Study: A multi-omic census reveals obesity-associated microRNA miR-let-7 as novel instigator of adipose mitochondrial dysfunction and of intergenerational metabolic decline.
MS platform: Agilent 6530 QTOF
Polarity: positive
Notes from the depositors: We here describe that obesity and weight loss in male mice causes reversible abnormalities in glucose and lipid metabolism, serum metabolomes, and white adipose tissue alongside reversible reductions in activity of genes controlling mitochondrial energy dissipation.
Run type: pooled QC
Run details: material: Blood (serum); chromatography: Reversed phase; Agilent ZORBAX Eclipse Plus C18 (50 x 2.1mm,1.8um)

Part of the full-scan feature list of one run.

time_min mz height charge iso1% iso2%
9.20 663.450 1.6e3 - - -
9.20 943.990 9.7e2 - - -
9.20 298.345 9.2e2 - - -
9.20 685.432 8.0e2 1 54 -
9.20 838.833 7.8e2 - - -
9.20 217.106 1.4e3 - - -
9.20 485.194 1.3e3 - - -
9.20 634.871 1.1e3 - - -
9.20 770.846 8.7e2 - - -
9.21 340.355 1.7e3 - - -
9.21 100.156 1.3e3 - - -
9.21 182.192 1.1e3 - - -
9.21 150.025 9.4e2 - - -
9.22 664.460 9.7e2 - - -
9.22 722.500 9.5e2 - - -
9.23 257.302 9.8e2 - - -
9.23 368.422 7.2e2 - - -
9.23 770.843 9.1e2 - - -
9.23 861.604 8.1e2 - - -
9.24 459.278 8.8e2 - - -
9.24 485.189 1.3e3 1 36 -
9.24 114.068 9.0e2 - - -
9.25 147.983 1.3e3 - - -
9.25 294.938 1.1e3 - - -
9.25 941.696 7.4e2 - - -
9.26 702.854 1.1e3 - - -
9.26 906.807 7.4e2 - - -
9.26 565.324 7.2e2 1 55 -
9.26 121.140 1.2e3 - - -
9.26 150.028 8.5e2 - - -
9.26 900.443 7.4e2 - - -
9.27 999.687 8.4e2 - - -
9.28 455.308 1.9e3 1 40 -
9.28 342.371 1.4e3 - - -
9.28 861.612 7.9e2 - - -
9.29 228.267 3.9e3 - - -
9.29 480.232 1.3e3 - - -
9.29 664.450 8.3e2 - - -
9.29 261.132 1.1e3 - - -
9.29 766.527 8.1e2 - - -
9.30 227.124 2.0e3 - - -
9.30 294.178 7.9e2 - - -
9.30 271.154 7.7e2 - - -
9.30 894.475 7.4e2 - - -
9.31 340.354 1.6e3 - - -
9.31 352.334 8.7e2 - - -
9.31 471.275 8.1e2 - - -
9.31 327.193 7.6e2 - - -
9.31 378.900 7.2e2 - - -
9.31 327.379 3.2e3 - - -
9.32 566.881 1.1e3 - - -
9.32 184.986 8.2e2 - - -
9.32 685.426 7.1e2 - - -
9.33 430.915 1.4e3 - - -
9.33 273.163 1.0e3 - - -
9.33 135.002 8.8e2 - - -
9.33 150.024 8.8e2 - - -
9.33 566.888 1.3e3 - - -
9.33 294.941 1.1e3 - - -
9.33 229.273 7.4e2 - - -
9.34 458.277 2.2e3 - - -
9.35 64.081 9.9e2 - - -
9.35 722.498 8.2e2 - - -
9.35 514.877 8.0e2 - - -
9.35 446.886 7.1e2 - - -
9.36 860.613 1.9e3 - - -
9.36 195.119 7.5e2 - - -
9.36 426.309 7.3e2 - - -
9.36 447.340 1.4e3 - - -
9.36 471.281 7.7e2 - - -
9.37 422.323 1.3e3 - - -
9.37 242.924 1.3e3 - - -
9.37 342.370 1.2e3 - - -
9.37 509.284 7.4e2 - - -
9.38 103.132 1.0e3 - - -
9.38 983.712 7.4e2 - - -
9.39 227.126 1.6e3 - - -
9.39 417.297 1.5e3 - - -
9.39 899.436 1.2e3 - - -
9.39 261.129 1.0e3 - - -
9.39 275.165 3.4e3 1 24 -
9.39 430.916 1.4e3 - - -
9.39 447.347 1.4e3 - - -
9.39 664.454 7.3e2 - - -
9.40 943.985 1.0e3 - - -
9.40 894.478 7.5e2 1 54 -
9.41 455.307 1.7e3 1 39 -
9.41 566.888 1.0e3 - - -
9.42 122.055 1.9e3 - - -
9.42 147.983 1.4e3 - - -
9.42 158.154 7.0e2 - - -
9.42 116.105 7.0e2 - - -
9.42 228.268 2.5e3 - - -
9.42 293.175 2.4e3 - - -
9.42 1013.664 1.1e3 - - -
9.43 261.132 1.1e3 - - -
9.43 923.014 9.9e2 - - -
9.43 861.622 8.0e2 - - -
9.43 368.427 6.9e2 - - -
9.44 915.413 9.6e2 - - -
9.44 1014.677 7.6e2 - - -
9.45 147.979 1.1e3 - - -
9.45 178.123 1.5e3 - - -
9.45 121.140 1.2e3 - - -
9.45 471.278 7.4e2 - - -
9.45 140.067 7.0e2 - - -
9.46 405.298 8.6e2 - - -
9.46 100.156 1.5e3 - - -
9.46 122.091 9.7e2 - - -
9.47 145.079 1.8e3 - - -
9.47 124.087 9.1e2 - - -
9.47 91.005 1.3e3 - - -
9.47 501.158 1.3e3 - - -
9.47 108.075 7.3e2 - - -
9.48 501.167 1.4e3 - - -
9.48 182.961 8.8e2 - - -
9.48 190.977 8.2e2 - - -
9.48 722.506 7.2e2 - - -
9.49 147.075 1.0e3 - - -
9.49 273.165 7.1e2 - - -
9.49 459.270 1.1e3 - - -
9.49 899.446 8.8e2 - - -
9.50 422.329 9.5e2 - - -
9.50 145.112 9.8e2 - - -
9.50 306.893 9.7e2 - - -
9.50 471.283 7.7e2 - - -
9.51 114.955 1.0e3 - - -
9.51 142.991 4.0e3 - - -
9.51 100.959 3.6e3 - - -
9.51 211.948 1.3e3 - - -
9.51 455.310 1.1e3 1 47 -
9.51 346.133 1.0e3 - - -
9.51 86.947 9.2e2 - - -
9.51 102.962 9.1e2 - - -
9.51 140.065 8.8e2 - - -
9.51 127.974 7.0e2 - - -
9.52 91.008 2.9e3 - - -
9.52 139.987 1.5e3 - - -
9.52 217.106 1.4e3 - - -
9.52 521.242 1.2e3 - - -
9.52 141.991 1.1e3 - - -
9.52 187.130 8.2e2 - - -
9.52 279.150 2.5e3 - - -
9.52 187.091 1.6e3 - - -
9.53 111.021 3.8e3 - - -
9.53 138.979 9.9e2 - - -
9.53 211.945 8.2e2 - - -
9.53 106.047 8.0e2 - - -
9.53 69.995 4.1e3 - - -
9.53 92.504 2.2e3 - - -
9.53 112.018 1.7e3 - - -
9.53 126.961 1.6e3 - - -
9.54 124.964 3.0e3 - - -
9.54 223.989 2.9e3 - - -
9.54 85.942 1.8e3 - - -
9.54 122.094 1.1e3 - - -
9.54 352.338 1.1e3 - - -
9.54 294.883 7.7e2 - - -
9.54 195.126 7.6e2 - - -
9.55 143.031 2.4e3 - - -
9.55 280.147 1.2e3 - - -
9.55 332.919 1.1e3 - - -
9.55 291.890 3.6e3 - - -
9.55 318.852 8.0e2 - - -
9.56 293.886 2.8e3 1 18 38
9.56 92.006 1.7e3 - - -
9.56 250.863 1.2e3 - - -
9.56 943.994 1.1e3 - - -
9.56 334.913 1.0e3 - - -
9.56 152.035 7.9e2 - - -
9.56 503.269 1.2e3 1 40 -
9.57 873.621 7.0e2 1 63 -
9.57 293.168 1.0e3 - - -
9.57 421.849 8.3e2 - - -
9.58 151.035 2.7e3 - - -
9.58 144.054 9.3e2 - - -
9.58 259.934 8.7e2 - - -
9.58 152.038 7.1e2 - - -
9.58 70.992 1.8e3 - - -
9.58 232.891 1.5e3 - - -
9.58 270.165 9.3e2 - - -
9.58 423.845 7.2e2 - - -
9.59 273.917 3.1e3 - - -
9.59 128.019 9.4e2 - - -
9.59 168.017 7.8e2 - - -
9.60 275.913 1.6e3 - - -
9.60 126.977 1.1e3 - - -
9.60 943.986 9.4e2 - - -
9.60 443.301 8.8e2 - - -
9.60 239.966 7.6e2 - - -
9.60 110.011 2.8e3 - - -
9.61 255.944 1.6e3 - - -
9.61 147.982 1.4e3 - - -
9.61 214.916 1.4e3 - - -
9.61 289.889 2.4e3 - - -
9.61 248.863 1.1e3 - - -
9.61 82.023 9.9e2 - - -
9.61 129.978 7.8e2 - - -
9.62 60.045 2.8e3 - - -
9.62 255.941 2.0e3 - - -
